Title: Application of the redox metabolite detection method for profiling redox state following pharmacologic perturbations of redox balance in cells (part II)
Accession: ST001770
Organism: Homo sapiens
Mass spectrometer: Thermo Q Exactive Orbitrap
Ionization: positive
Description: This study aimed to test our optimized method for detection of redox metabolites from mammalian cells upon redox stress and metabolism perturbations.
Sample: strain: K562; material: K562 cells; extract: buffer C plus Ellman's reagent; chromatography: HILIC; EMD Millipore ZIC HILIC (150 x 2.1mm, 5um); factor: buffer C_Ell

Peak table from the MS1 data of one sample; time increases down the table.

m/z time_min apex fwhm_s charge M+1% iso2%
81.616 1.72 3.6e5 17 - - -
83.066 1.72 3.5e5 11 - - -
82.730 1.72 3.5e5 19 - - -
82.731 1.72 3.5e5 15 - - -
78.278 1.72 3.4e5 15 - - -
75.389 1.72 3.3e5 8 - - -
78.285 1.72 3.2e5 21 - - -
82.951 1.72 3.0e5 15 - - -
78.279 1.72 3.0e5 15 - - -
177.127 1.72 2.6e5 8 - - -
338.341 1.75 9.9e5 38 - - -
401.340 1.75 8.6e5 15 - - -
690.505 1.75 7.9e5 17 1 53 -
84.730 1.75 7.8e5 19 - - -
650.438 1.75 7.7e5 15 - - -
125.000 1.75 6.4e5 19 - - -
730.569 1.75 5.9e5 15 - - -
82.954 1.75 5.1e5 21 - - -
326.304 1.75 5.0e5 11 - - -
462.181 1.75 4.5e5 11 - - -
674.508 1.75 4.3e5 13 - - -
190.145 1.75 4.2e5 19 - - -
752.517 1.75 3.5e5 15 - - -
748.576 1.79 1.1e6 23 - - -
78.174 1.79 1.0e6 19 - - -
425.010 1.79 8.2e5 8 - - -
78.173 1.79 7.7e5 21 - - -
409.178 1.79 7.1e5 8 - - -
406.999 1.79 6.7e5 6 - - -
709.546 1.79 6.3e5 17 - - -
728.555 1.79 6.2e5 19 - - -
799.601 1.79 5.7e5 15 - - -
722.595 1.79 5.5e5 13 - - -
524.298 1.79 5.4e5 11 - - -
749.615 1.79 4.7e5 21 - - -
78.286 1.79 4.2e5 11 - - -
550.386 1.82 1.0e6 13 - - -
785.648 1.82 9.5e5 28 - - -
570.354 1.82 9.1e5 11 - - -
456.052 1.82 6.8e5 11 - - -
342.299 1.82 6.8e5 13 - - -
332.206 1.82 6.0e5 8 - - -
502.040 1.82 5.6e5 11 - - -
360.180 1.82 5.0e5 8 - - -
152.047 1.82 4.3e5 11 - - -
144.982 1.82 4.0e5 8 - - -
382.295 1.82 3.8e5 8 - - -
508.375 1.86 7.7e5 23 - - -
544.339 1.86 6.9e5 13 - - -
464.312 1.86 5.4e5 11 - - -
546.354 1.86 4.5e5 8 - - -
237.184 1.86 3.9e5 11 - - -
643.223 1.89 7.8e5 13 1 43 -
510.355 1.89 7.7e5 17 - - -
209.153 1.89 7.6e5 8 - - -
466.328 1.89 7.1e5 13 - - -
330.336 1.89 6.2e5 23 - - -
163.075 1.89 6.1e5 11 - - -
454.292 1.89 5.9e5 19 - - -
568.339 1.89 5.9e5 15 - - -
510.391 1.89 5.4e5 11 - - -
434.338 1.89 3.9e5 11 - - -
356.279 1.89 3.2e5 11 - - -
376.305 1.89 3.2e5 8 - - -
331.001 1.89 3.1e5 13 - - -
480.344 1.93 9.3e5 17 - - -
210.196 1.93 6.4e5 122 - - -
191.164 1.93 5.9e5 8 - - -
464.282 1.93 5.2e5 13 - - -
300.289 1.93 4.7e5 21 - - -
332.330 1.93 3.5e5 8 - - -
482.294 1.93 2.6e5 8 - - -
308.206 1.93 1.3e5 4 - - -
149.059 1.96 1.1e6 11 - - -
468.307 1.96 1.0e6 17 - - -
520.336 1.96 6.9e5 19 - - -
494.141 2.00 1.0e6 11 - - -
532.084 2.00 1.0e6 13 - - -
217.064 2.00 7.5e5 6 - - -
83.775 2.00 5.8e5 8 - - -
95.040 2.00 5.3e5 11 - - -
393.158 2.00 3.8e5 11 - - -
249.184 2.00 3.7e5 177 - - -
438.169 2.03 1.0e6 11 - - -
274.273 2.03 8.1e5 13 - - -
335.266 2.03 3.9e5 8 - - -
546.353 2.03 3.2e5 6 - - -
241.169 2.03 3.1e5 17 - - -
476.305 2.07 1.1e6 13 - - -
450.320 2.07 9.3e5 11 - - -
432.309 2.07 8.9e5 13 - - -
760.654 2.07 6.7e5 17 - - -
414.299 2.07 6.0e5 11 - - -
347.036 2.07 5.1e5 9 - - -
755.537 2.07 3.8e5 15 - - -
764.595 2.07 3.6e5 15 - - -
466.328 2.07 3.3e5 9 - - -
116.107 2.07 2.9e5 17 - - -
308.169 2.07 2.3e5 6 - - -
585.268 2.07 2.0e5 9 - - -
81.617 2.07 2.0e5 13 - - -
226.180 2.11 7.6e5 9 - - -
760.638 2.11 6.9e5 13 - - -
244.190 2.11 6.5e5 9 - - -
464.372 2.11 5.3e5 32 1 31 -
495.378 2.11 4.6e5 13 - - -
353.046 2.11 3.7e5 9 - - -
167.154 2.11 3.7e5 41 - - -
459.067 2.11 3.3e5 6 - - -
842.658 2.11 3.0e5 24 - - -
767.538 2.11 2.9e5 15 - - -
714.260 2.11 2.8e5 6 - - -
804.550 2.11 2.5e5 11 - - -
706.585 2.11 2.3e5 22 - - -
125.000 2.11 2.1e5 17 - - -
433.330 2.11 1.8e5 39 - - -
211.180 2.11 1.5e5 34 - - -
279.101 2.11 1.5e5 9 - - -
164.074 2.14 5.4e5 6 - - -
327.200 2.14 4.8e5 6 - - -
331.001 2.14 2.6e5 41 - - -
764.519 2.14 1.6e5 15 - - -
516.008 2.18 4.2e5 11 - - -
333.020 2.18 3.2e5 9 - - -
315.263 2.18 2.1e5 9 - - -
285.199 2.18 1.9e5 30 - - -
84.510 2.18 1.9e5 11 - - -
144.138 2.18 1.8e5 9 - - -
130.050 2.18 1.5e5 32 - - -
119.085 2.18 1.4e5 37 - - -
328.232 2.21 9.6e5 9 - - -
219.112 2.21 4.0e5 11 - - -
351.100 2.21 3.8e5 15 - - -
396.158 2.21 3.0e5 13 - - -
302.305 2.21 2.1e5 9 - - -
320.242 2.21 2.0e5 9 - - -
114.066 2.21 1.8e5 39 - - -
862.627 2.21 1.4e5 19 - - -
786.673 2.21 1.3e5 19 - - -
601.268 2.25 1.1e6 6 - - -
256.175 2.25 1.1e6 6 - - -
284.196 2.25 1.0e6 39 - - -
284.206 2.25 9.6e5 9 - - -
196.096 2.25 8.7e5 11 - - -
192.159 2.25 8.1e5 9 - - -
550.161 2.25 7.8e5 6 - - -
222.031 2.25 7.2e5 9 - - -
202.086 2.25 5.8e5 11 - - -
488.094 2.25 4.2e5 6 - - -
374.170 2.25 4.2e5 11 - - -
287.232 2.25 3.0e5 6 - - -
240.122 2.25 2.8e5 9 - - -
787.662 2.25 2.5e5 19 - - -
702.538 2.25 2.2e5 30 - - -
419.228 2.25 1.9e5 15 - - -
123.091 2.25 1.8e5 37 - - -
83.060 2.25 1.5e5 37 - - -
116.070 2.25 1.3e5 28 - - -
664.460 2.25 1.0e5 19 - - -
722.507 2.25 9.3e4 9 - - -
163.075 2.25 8.4e4 30 - - -
308.206 2.25 7.2e4 19 - - -
214.090 2.28 2.7e5 37 - - -
455.113 2.28 2.5e5 9 - - -
190.107 2.28 2.0e5 30 - - -
619.162 2.28 1.9e5 32 - - -
136.076 2.28 1.5e5 13 - - -
194.117 2.28 1.3e5 28 - - -
369.350 2.28 1.3e5 11 - - -
743.574 2.28 1.3e5 9 - - -
817.645 2.28 1.3e5 24 - - -
576.409 2.28 1.2e5 22 - - -
75.093 2.28 1.1e5 11 - - -
78.286 2.28 1.1e5 11 - - -
213.098 2.32 4.1e5 45 - - -
194.084 2.32 2.8e5 15 - - -
296.135 2.32 2.7e5 15 - - -
177.112 2.32 1.8e5 19 - - -
204.123 2.32 1.6e5 22 - - -
171.138 2.32 1.4e5 28 - - -
136.021 2.32 1.2e5 13 - - -
212.149 2.36 2.9e5 11 - - -
725.555 2.36 2.5e5 37 - - -
272.112 2.36 2.0e5 13 - - -
760.675 2.36 1.7e5 11 - - -
313.143 2.36 1.6e5 32 - - -
250.999 2.36 1.6e5 26 - - -
72.081 2.36 1.2e5 26 - - -
245.953 2.36 1.2e5 9 - - -
282.122 2.36 1.0e5 17 - - -
100.076 2.36 9.0e4 13 - - -
74.060 2.36 8.3e4 9 - - -
240.180 2.39 7.6e5 15 - - -
798.537 2.39 2.7e5 37 - - -
144.048 2.39 2.1e5 11 - - -
187.126 2.39 1.8e5 28 - - -
154.044 2.39 1.8e5 35 - - -
146.980 2.39 1.8e5 39 - - -
212.212 2.39 1.2e5 19 - - -
178.086 2.39 1.2e5 19 - - -
532.439 2.39 1.0e5 24 - - -
620.435 2.39 9.7e4 17 - - -
238.199 2.39 9.7e4 9 - - -
158.096 2.39 9.6e4 22 - - -
235.169 2.39 9.4e4 22 - - -
252.997 2.39 9.3e4 22 - - -
312.227 2.39 9.3e4 15 - - -
741.525 2.39 9.2e4 9 - - -
241.154 2.39 8.6e4 15 - - -
776.576 2.39 7.9e4 15 - - -
123.055 2.39 7.6e4 22 - - -
308.069 2.39 7.6e4 17 - - -
409.182 2.43 1.7e5 30 - - -
227.175 2.43 1.5e5 28 - - -
420.318 2.43 1.2e5 26 - - -
169.133 2.43 1.1e5 24 - - -
532.384 2.43 1.1e5 22 - - -
610.182 2.43 1.0e5 32 - - -
139.086 2.43 8.9e4 11 - - -
602.271 2.43 6.5e4 9 - - -
526.430 2.43 6.5e4 15 - - -
339.263 2.46 8.1e5 39 - - -
146.165 2.46 6.9e5 35 - - -
152.047 2.46 4.5e5 41 - - -
84.619 2.46 4.5e5 19 - - -
360.361 2.46 3.9e5 39 - - -
476.394 2.46 1.2e5 11 - - -
140.126 2.46 1.0e5 11 - - -
399.249 2.46 9.6e4 15 - - -
214.107 2.46 8.5e4 9 - - -
173.201 2.46 6.4e4 17 - - -
429.277 2.46 5.7e4 9 - - -
127.039 2.50 1.0e6 11 - - -
332.330 2.50 8.6e5 67 - - -
267.144 2.50 3.1e5 19 - - -
104.070 2.50 2.7e5 39 - - -
74.098 2.50 2.6e5 24 - - -
74.099 2.50 2.1e5 17 - - -
358.232 2.50 1.4e5 28 - - -
181.026 2.50 1.4e5 9 - - -
182.165 2.50 1.3e5 19 - - -
372.065 2.50 1.3e5 28 - - -
440.267 2.50 1.3e5 22 - - -
129.138 2.50 1.2e5 26 - - -
560.469 2.50 1.2e5 24 - - -
158.165 2.50 1.1e5 22 - - -
125.107 2.50 9.1e4 15 - - -
167.081 2.50 8.5e4 9 - - -
369.383 2.50 7.4e4 11 - - -
242.284 2.50 6.9e4 9 - - -
197.081 2.54 3.3e5 11 - - -
144.982 2.54 3.0e5 45 - - -
431.383 2.54 2.6e5 37 - - -
184.097 2.54 1.1e5 11 - - -
460.269 2.54 1.1e5 9 - - -
120.081 2.54 9.6e4 9 - - -
159.117 2.54 7.4e4 19 - - -
776.607 2.54 5.6e4 9 - - -
189.098 2.57 4.2e5 13 - - -
172.097 2.57 9.7e4 17 - - -
330.008 2.57 9.6e4 17 - - -
444.331 2.57 7.9e4 19 - - -
437.046 2.57 7.2e4 13 - - -
277.198 2.61 3.3e5 37 - - -
125.071 2.61 2.3e5 15 - - -
208.097 2.61 1.2e5 24 - - -
75.093 2.61 9.9e4 15 - - -
128.953 2.61 8.4e4 15 - - -
312.325 2.61 6.6e4 13 - - -
260.185 2.64 4.8e5 26 - - -
425.137 2.64 4.2e5 9 1 22 -
431.036 2.64 3.4e5 24 - - -
76.039 2.64 2.3e5 11 - - -
372.096 2.64 1.4e5 13 - - -
688.216 2.64 1.2e5 13 - - -
217.107 2.64 1.1e5 11 - - -
238.227 2.64 8.0e4 9 - - -
74.079 2.64 5.5e4 13 - - -
515.169 2.68 7.2e5 41 - - -
196.154 2.68 4.5e5 11 - - -
300.101 2.68 4.3e5 9 - - -
88.076 2.68 3.2e5 41 - - -
89.060 2.68 3.1e5 9 - - -
178.122 2.68 3.0e5 43 - - -
568.991 2.68 2.0e5 15 - - -
219.174 2.68 1.8e5 28 - - -
74.060 2.68 1.1e5 13 - - -
130.086 2.75 1.1e6 13 - - -
103.074 2.75 5.4e5 17 - - -
174.804 2.75 4.2e5 9 - - -
356.066 2.75 4.1e5 15 - - -
130.100 2.75 4.0e5 15 - - -
122.096 2.75 2.7e5 45 - - -
130.067 2.79 8.1e5 13 - - -
152.043 2.79 5.0e5 11 - - -
304.197 2.79 5.0e5 9 - - -
296.098 2.79 3.9e5 9 - - -
249.205 2.79 2.9e5 15 - - -
86.071 2.82 6.7e5 13 - - -
175.133 2.86 8.7e5 13 - - -
443.071 2.86 2.8e5 13 - - -
333.334 2.86 2.2e5 54 - - -
175.436 2.90 4.4e5 15 - - -
90.055 2.90 3.4e5 17 - - -
237.196 2.90 3.0e5 43 - - -
87.399 2.90 2.0e5 19 - - -
81.393 2.90 1.4e5 17 - - -
304.299 2.93 3.3e5 50 - - -
144.065 2.93 3.1e5 15 - - -
785.586 2.93 3.1e5 22 - - -
177.126 2.93 2.9e5 13 - - -
811.601 2.93 2.6e5 22 - - -
774.633 2.93 1.8e5 26 - - -
775.601 2.93 1.8e5 26 - - -
785.651 2.93 1.7e5 15 - - -
610.183 2.93 1.7e5 13 - - -
102.091 2.93 1.2e5 15 - - -
83.060 2.97 4.4e5 13 - - -
812.613 2.97 4.0e5 28 - - -
772.619 2.97 3.9e5 45 1 51 -
391.284 2.97 3.7e5 43 - - -
130.056 2.97 3.4e5 6 - - -
692.556 2.97 3.3e5 24 1 42 -
748.611 2.97 3.1e5 26 - - -
754.534 2.97 2.9e5 11 - - -
835.602 2.97 2.5e5 6 - - -
167.154 2.97 2.5e5 43 - - -
239.148 2.97 2.5e5 75 - - -
780.550 2.97 2.3e5 22 - - -
224.029 2.97 2.2e5 11 - - -
176.070 2.97 1.9e5 37 - - -
756.549 2.97 1.9e5 17 - - -
798.538 2.97 1.7e5 9 - - -
678.504 2.97 1.7e5 41 - - -
708.542 2.97 1.6e5 26 - - -
816.642 2.97 1.5e5 37 - - -
304.270 2.97 1.5e5 11 - - -
736.574 2.97 1.3e5 41 - - -
81.506 2.97 8.6e4 13 - - -
425.137 3.00 8.3e5 13 1 17 -
155.081 3.00 8.2e5 11 - - -
180.065 3.00 8.1e5 13 - - -
190.050 3.00 8.0e5 13 - - -
174.055 3.00 7.5e5 13 - - -
268.960 3.00 5.1e5 19 - - -
806.567 3.00 4.5e5 17 - - -
105.033 3.00 4.0e5 15 - - -
123.091 3.00 3.2e5 9 - - -
192.069 3.00 2.9e5 11 - - -
428.274 3.00 2.8e5 54 - - -
772.582 3.00 2.7e5 19 - - -
184.181 3.00 2.7e5 66 - - -
768.586 3.00 2.5e5 22 - - -
409.182 3.00 2.4e5 77 - - -
770.603 3.00 2.1e5 19 - - -
275.105 3.00 1.7e5 9 - - -
272.185 3.00 1.7e5 11 - - -
123.048 3.00 1.6e5 9 - - -
514.931 3.00 1.2e5 9 - - -
742.572 3.00 1.2e5 19 - - -
205.086 3.00 1.1e5 13 - - -
172.169 3.00 9.6e4 37 - - -
284.934 3.00 8.2e4 11 - - -
129.075 3.04 6.7e5 9 - - -
124.052 3.04 6.2e5 9 - - -
234.076 3.04 5.2e5 67 - - -
178.122 3.04 3.6e5 45 - - -
436.341 3.04 3.3e5 37 - - -
88.076 3.04 3.2e5 62 - - -
536.165 3.04 2.7e5 73 - - -
448.362 3.04 2.5e5 62 - - -
85.028 3.04 2.4e5 9 - - -
730.537 3.04 2.1e5 19 - - -
811.666 3.04 1.8e5 28 - - -
433.330 3.04 1.7e5 66 - - -
129.138 3.04 1.6e5 15 - - -
836.612 3.04 1.5e5 32 - - -
632.170 3.04 1.5e5 17 - - -
194.117 3.04 1.4e5 60 - - -
725.555 3.04 1.3e5 13 - - -
158.165 3.04 1.3e5 28 - - -
813.617 3.04 1.3e5 37 - - -
116.070 3.04 1.3e5 9 - - -
72.081 3.04 1.2e5 32 - - -
227.175 3.04 1.2e5 26 - - -
150.058 3.04 1.0e5 15 - - -
147.092 3.04 9.8e4 13 - - -
708.511 3.04 9.3e4 9 - - -
300.201 3.04 9.2e4 30 - - -
369.351 3.04 8.4e4 11 - - -
235.169 3.04 7.7e4 9 - - -
417.020 3.08 1.1e6 17 1 19 -
263.095 3.08 8.8e5 15 1 12 -
146.165 3.08 7.9e5 28 - - -
720.588 3.08 4.2e5 47 - - -
185.165 3.08 3.0e5 45 - - -
228.195 3.08 2.9e5 71 - - -
330.165 3.08 2.3e5 17 - - -
421.335 3.08 1.8e5 41 - - -
719.541 3.08 1.5e5 11 - - -
